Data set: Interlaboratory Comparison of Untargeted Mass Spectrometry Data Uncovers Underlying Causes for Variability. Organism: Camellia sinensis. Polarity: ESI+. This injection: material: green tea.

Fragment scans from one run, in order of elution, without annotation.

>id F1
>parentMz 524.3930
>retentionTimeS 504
Peak m/z	Height
104.1079	48
184.0747	100
185.0761	5
325.9985	3
341.3070	2
402.1545	3
506.3257	4
506.3607	27
507.3692	9

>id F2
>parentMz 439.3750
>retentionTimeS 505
Peak m/z	Height
95.0877	4
135.1179	14
137.1338	18
147.1169	6
149.1350	7
175.1468	7
189.1646	19
190.1688	7
201.1630	6
203.1791	11
217.1594	5
219.1734	21
231.1756	9
285.2202	5
287.2393	9
315.1800	8
315.2331	5
357.1292	5
357.1476	11
393.3544	5
399.1783	14
400.1854	5
403.3339	17
404.3411	6
411.3656	6
421.3460	100
422.3496	39
423.3533	11

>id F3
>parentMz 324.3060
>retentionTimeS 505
Peak m/z	Height
62.0604	100
74.0947	6
81.0732	24
83.0863	8
85.1032	9
89.0607	6
95.0858	22
97.0691	7
97.1041	22
107.0889	11
109.1023	11
111.1153	9
121.1018	13
123.1194	10
133.1032	11
137.1339	15
147.1190	6
148.1221	6
149.1317	10
175.1480	8
198.1850	6
245.2258	24
284.2982	11
285.1016	33
285.2176	8
286.3106	7
306.2794	39
307.2655	34

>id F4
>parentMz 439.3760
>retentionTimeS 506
Peak m/z	Height
89.0611	4
95.0861	4
135.1165	7
137.1330	19
147.1167	5
165.0921	6
175.1454	9
189.1633	11
191.1786	6
201.1648	6
203.1780	11
213.1590	4
217.1567	4
219.1752	10
231.1731	5
285.2188	4
287.2405	5
291.2237	4
315.1770	4
315.2313	6
357.1422	12
393.3491	3
399.1793	8
403.3363	18
404.3391	4
421.3458	100
422.3522	31
423.3554	6

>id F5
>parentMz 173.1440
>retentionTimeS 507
Peak m/z	Height
79.0558	3
91.0554	3
92.0384	2
129.0683	3
131.0867	100
132.0896	13
145.0992	2

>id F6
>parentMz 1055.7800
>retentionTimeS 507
Peak m/z	Height
539.3701	100
540.3735	35
541.3798	7

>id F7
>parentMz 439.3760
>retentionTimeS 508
Peak m/z	Height
95.0877	4
123.1180	4
133.0918	4
135.1180	11
137.1335	20
149.1327	7
163.1504	4
175.1453	7
177.1617	6
187.1490	5
189.1660	12
191.1794	7
201.1649	4
203.1784	15
213.1639	4
219.1743	9
231.1748	6
247.1802	4
285.2245	5
287.2361	8
315.2314	6
357.1461	5
403.3362	18
404.3446	5
411.3648	6
421.3468	100
422.3490	38
423.3541	8

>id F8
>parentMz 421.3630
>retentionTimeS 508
Peak m/z	Height
95.0844	15
105.0322	17
121.0992	15
146.9845	33
175.1470	12
187.1551	12
189.1620	31
191.1768	18
203.1776	21
219.1719	31
221.0529	16
229.1553	12
229.1931	17
231.1806	13
271.2098	16
285.2242	23
321.1451	100
341.1768	12
341.2653	94
342.2580	16
342.2758	28
343.1234	28
381.3292	13
383.2057	30
393.3488	15
403.3363	51
404.3289	15
405.1852	43

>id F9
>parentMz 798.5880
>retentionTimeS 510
Peak m/z	Height
184.0741	100
185.0746	7
719.3311	3
741.4312	2
780.5513	83
781.5583	40
782.5658	25
783.5691	6
784.5964	2

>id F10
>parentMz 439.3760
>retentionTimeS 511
Peak m/z	Height
95.0856	7
121.1021	3
123.1184	3
135.1176	9
137.1337	14
147.1176	4
149.1319	8
175.1500	6
177.1683	3
187.1490	4
189.1635	14
191.1812	5
201.1640	5
203.1803	12
213.1599	3
217.1577	7
219.1742	14
231.1716	5
287.2368	6
315.2353	12
357.1467	6
393.3484	3
403.3352	18
404.3400	6
411.3617	12
421.3451	100
422.3505	34
423.3523	8

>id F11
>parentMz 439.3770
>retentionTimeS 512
Peak m/z	Height
81.0700	3
95.0878	6
109.1004	4
135.1187	7
137.1331	21
147.1163	4
149.1335	6
175.1476	8
189.1647	12
191.1778	7
201.1664	4
203.1796	14
217.1577	5
219.1746	14
231.1732	3
285.2241	5
287.2350	7
303.2352	3
315.2311	6
338.3056	3
357.1444	5
393.3548	4
403.3351	18
404.3396	7
411.3624	6
421.3468	100
422.3497	28
423.3552	4

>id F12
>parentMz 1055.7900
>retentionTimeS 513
Peak m/z	Height
539.3712	100
540.3744	35
541.3765	7

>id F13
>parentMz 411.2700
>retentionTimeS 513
Peak m/z	Height
259.0632	3
371.1636	100
372.1662	18
372.1920	5
373.1645	3

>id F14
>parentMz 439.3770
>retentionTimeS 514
Peak m/z	Height
95.0854	7
135.1176	4
137.1329	18
147.1174	6
149.1325	8
175.1494	5
177.1650	3
187.1496	4
189.1616	9
191.1787	6
201.1656	4
203.1805	11
213.1636	3
217.1588	5
219.1743	13
231.1774	3
285.2197	6
287.2370	6
315.2315	8
338.3041	4
357.1473	4
393.3487	4
403.3340	17
404.3384	5
411.3617	10
421.3466	100
422.3504	27
423.3496	5

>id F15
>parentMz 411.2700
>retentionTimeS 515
Peak m/z	Height
89.0621	3
371.1636	100
372.1664	22
373.1559	6

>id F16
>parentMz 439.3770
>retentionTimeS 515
Peak m/z	Height
95.0855	5
123.1169	5
135.1164	8
137.1331	17
147.1163	4
149.1342	6
175.1493	10
187.1479	4
189.1655	10
191.1787	6
201.1672	4
203.1810	10
217.1586	5
219.1758	14
220.1765	4
231.1735	7
285.2244	6
287.2392	9
315.2311	5
357.1480	9
402.2981	4
403.3362	18
404.3343	7
411.3663	5
412.3672	3
421.3478	100
422.3500	31
423.3528	8

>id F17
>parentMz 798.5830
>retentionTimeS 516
Peak m/z	Height
184.0743	100
185.0764	7
411.2500	6
780.5526	77
781.5542	36
782.5627	23
783.5667	10
784.5795	2

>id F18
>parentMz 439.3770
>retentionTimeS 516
Peak m/z	Height
95.0863	6
135.1185	9
137.1337	17
147.1189	4
149.1342	7
161.1357	3
175.1493	6
189.1653	10
191.1805	7
201.1653	4
203.1793	13
217.1587	7
219.1734	12
231.1762	5
249.1820	3
253.1965	3
285.2213	3
287.2400	8
315.2356	4
357.1497	11
393.3547	5
402.2982	3
403.3374	16
404.3390	6
411.3649	7
412.3680	3
421.3467	100
422.3500	35

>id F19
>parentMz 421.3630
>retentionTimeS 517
Peak m/z	Height
71.0858	5
135.1167	7
141.0880	5
146.9824	8
175.1478	7
177.1614	4
187.1443	4
189.1618	7
191.1801	4
203.0478	4
203.1803	9
217.1593	7
219.1697	7
219.1821	5
285.2152	6
321.1468	26
339.1566	5
341.1863	4
341.2662	100
342.2688	16
343.1248	5
365.2874	5
383.2015	9
393.3377	5
394.3591	4
403.3364	16
405.3448	6
408.8049	7

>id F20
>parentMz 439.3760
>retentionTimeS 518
Peak m/z	Height
95.0851	9
109.1022	7
135.1180	11
137.1322	16
147.1169	8
149.1344	7
175.1492	8
189.1658	13
191.1826	8
201.1640	6
203.1799	12
217.1590	4
219.1748	16
231.1781	7
253.1975	4
287.2380	8
299.2320	4
315.2361	10
316.2377	4
357.1456	10
399.2125	5
403.3360	23
404.3426	9
411.3614	9
412.3648	4
421.3483	100
422.3505	35
423.3521	11

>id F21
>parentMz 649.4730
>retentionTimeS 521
Peak m/z	Height
184.0766	100
280.2673	69
634.5848	93

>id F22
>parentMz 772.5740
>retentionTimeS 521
Peak m/z	Height
184.0739	100
185.0775	7
754.5394	58
755.5395	26
756.5481	21
757.5538	7

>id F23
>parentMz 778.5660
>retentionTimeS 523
Peak m/z	Height
184.0739	100
185.0778	7

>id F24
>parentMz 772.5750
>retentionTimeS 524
Peak m/z	Height
184.0740	100
185.0771	6
371.1619	6
425.2149	8
426.2187	3
754.5360	72
755.5405	33
756.5455	20
757.5493	5

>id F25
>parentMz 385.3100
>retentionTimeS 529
Peak m/z	Height
105.0706	100
250.0984	8
296.3311	10
324.3175	7
324.3339	12
324.3600	8
325.3287	16
344.1292	12
344.3029	10
350.3788	15
368.3773	30
368.3940	30
369.3898	13

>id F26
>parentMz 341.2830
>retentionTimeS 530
Peak m/z	Height
62.0627	4
81.0688	7
109.1032	11
124.1286	7
165.0306	7
180.1159	4
199.1524	5
204.1052	4
211.1489	6
214.2141	4
240.2290	100
240.2434	18
241.2354	27
277.1736	4
282.2858	6
286.2417	8
296.2951	19
296.3372	5
298.2841	7
300.2948	7
301.0736	22
301.1448	6
303.2485	10
304.2571	5
309.2155	4
323.2478	4

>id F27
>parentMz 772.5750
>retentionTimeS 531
Peak m/z	Height
184.0740	100
185.0767	6
754.5377	82
755.5390	41
756.5463	16
757.5504	3

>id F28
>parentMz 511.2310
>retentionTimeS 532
Peak m/z	Height
339.2806	72
339.3044	100
340.2834	56

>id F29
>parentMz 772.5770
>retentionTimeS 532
Peak m/z	Height
184.0742	100
185.0758	6
754.5368	89
755.5408	38
756.5466	19
757.5495	5

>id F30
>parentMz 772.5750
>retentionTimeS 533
Peak m/z	Height
184.0741	100
185.0773	5
754.5383	85
755.5402	46
756.5469	16
757.5550	4

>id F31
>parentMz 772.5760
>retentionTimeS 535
Peak m/z	Height
184.0740	100
185.0769	5
754.5374	89
755.5395	44
756.5458	17
757.5510	4

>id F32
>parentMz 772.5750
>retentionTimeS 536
Peak m/z	Height
184.0739	100
185.0763	6
754.5367	95
755.5419	48
756.5468	17
757.5468	4

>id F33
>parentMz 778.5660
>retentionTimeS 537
Peak m/z	Height
184.0742	100
185.0764	5

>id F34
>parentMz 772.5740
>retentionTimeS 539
Peak m/z	Height
184.0740	100
185.0766	5
754.5378	88
755.5407	43
756.5475	17
757.5601	4

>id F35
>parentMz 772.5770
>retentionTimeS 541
Peak m/z	Height
184.0739	100
185.0766	5
754.5377	89
755.5402	46
756.5457	17
757.5526	6

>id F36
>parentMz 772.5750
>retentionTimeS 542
Peak m/z	Height
184.0739	100
185.0765	6
754.5366	89
755.5416	42
756.5485	15
757.5537	5
758.5584	2

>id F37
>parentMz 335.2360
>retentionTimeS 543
Peak m/z	Height
69.0677	17
81.0713	32
83.0855	34
95.0845	37
97.1040	49
105.0711	19
107.0817	21
107.0902	17
109.1006	17
111.1184	38
121.1002	40
123.1193	25
125.0236	18
133.1001	25
135.1185	49
137.0581	39
137.1366	22
149.1310	39
165.1305	18
165.1635	16
177.0920	28
192.0851	17
195.1003	100
209.1194	18
256.2555	20
261.2164	29
296.1515	18
296.3247	16

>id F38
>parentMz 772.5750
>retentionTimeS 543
Peak m/z	Height
184.0742	100
185.0768	6
754.5363	94
755.5399	43
756.5452	17
757.5554	4

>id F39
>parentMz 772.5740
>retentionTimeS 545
Peak m/z	Height
184.0739	100
185.0781	8
754.5374	86
755.5414	39
756.5455	17
757.5551	6

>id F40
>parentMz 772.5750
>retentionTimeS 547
Peak m/z	Height
184.0739	100
185.0773	7
754.5374	77
755.5391	40
756.5449	16
757.5525	6
758.5607	3

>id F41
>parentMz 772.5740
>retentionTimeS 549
Peak m/z	Height
184.0740	100
185.0768	5
754.5388	79
755.5396	36
756.5505	20
757.5563	5
758.5681	4

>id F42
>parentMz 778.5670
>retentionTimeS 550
Peak m/z	Height
184.0733	100
185.0769	5

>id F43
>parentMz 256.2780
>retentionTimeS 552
Peak m/z	Height
71.0870	20
74.0608	21
83.0855	33
88.0759	100
95.0873	23
102.0928	59
116.1080	54
175.1455	62

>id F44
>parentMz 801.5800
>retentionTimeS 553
Peak m/z	Height
146.9837	4
184.0736	100
185.0768	10
385.1786	3
519.2776	3
519.3049	3
719.3327	4
741.4401	4
742.4564	5
743.4573	8
782.5648	74
783.5714	64
784.5756	32
785.5894	11

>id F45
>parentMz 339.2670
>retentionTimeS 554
Peak m/z	Height
69.0716	11
83.0844	27
86.0616	9
97.0989	16
104.0771	15
109.1025	14
121.1034	20
123.1194	9
130.8557	10
137.0924	10
139.1095	13
153.1604	12
174.8695	10
240.2283	100
256.2620	35
263.2338	12
265.2499	9
283.2549	10
285.2905	12
296.2910	13
298.2744	29
299.2490	12
301.0764	40
301.1398	9
303.3039	15
310.3076	12
322.2779	12
324.2945	13

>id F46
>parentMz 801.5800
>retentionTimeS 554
Peak m/z	Height
184.0741	100
185.0775	10
519.2848	3
617.4604	3
719.3270	3
741.4736	4
742.4467	7
743.4537	8
782.5678	70
783.4802	4
783.5704	45
784.5765	28
785.5767	10

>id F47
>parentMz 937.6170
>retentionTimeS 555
Peak m/z	Height
937.4796	1
937.5848	100

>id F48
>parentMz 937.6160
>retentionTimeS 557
Peak m/z	Height
937.4860	1
937.5850	100
937.6879	1

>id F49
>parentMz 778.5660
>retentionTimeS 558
Peak m/z	Height
184.0740	100
185.0780	7
759.5693	4
760.5825	2

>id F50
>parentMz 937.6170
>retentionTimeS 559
Peak m/z	Height
937.5853	100
937.6761	2

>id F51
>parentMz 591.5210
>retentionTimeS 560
Peak m/z	Height
81.0694	2
95.0858	3
109.1025	4
121.0986	2
123.1161	2
149.1329	3
159.1172	3
173.1316	3
239.2362	5
243.2104	6
261.2208	46
262.2246	8
313.2741	100
314.2773	20
315.2803	2
317.2473	8
318.2533	3
335.2577	68
336.2606	19
573.4874	38
574.4919	19
575.4907	3
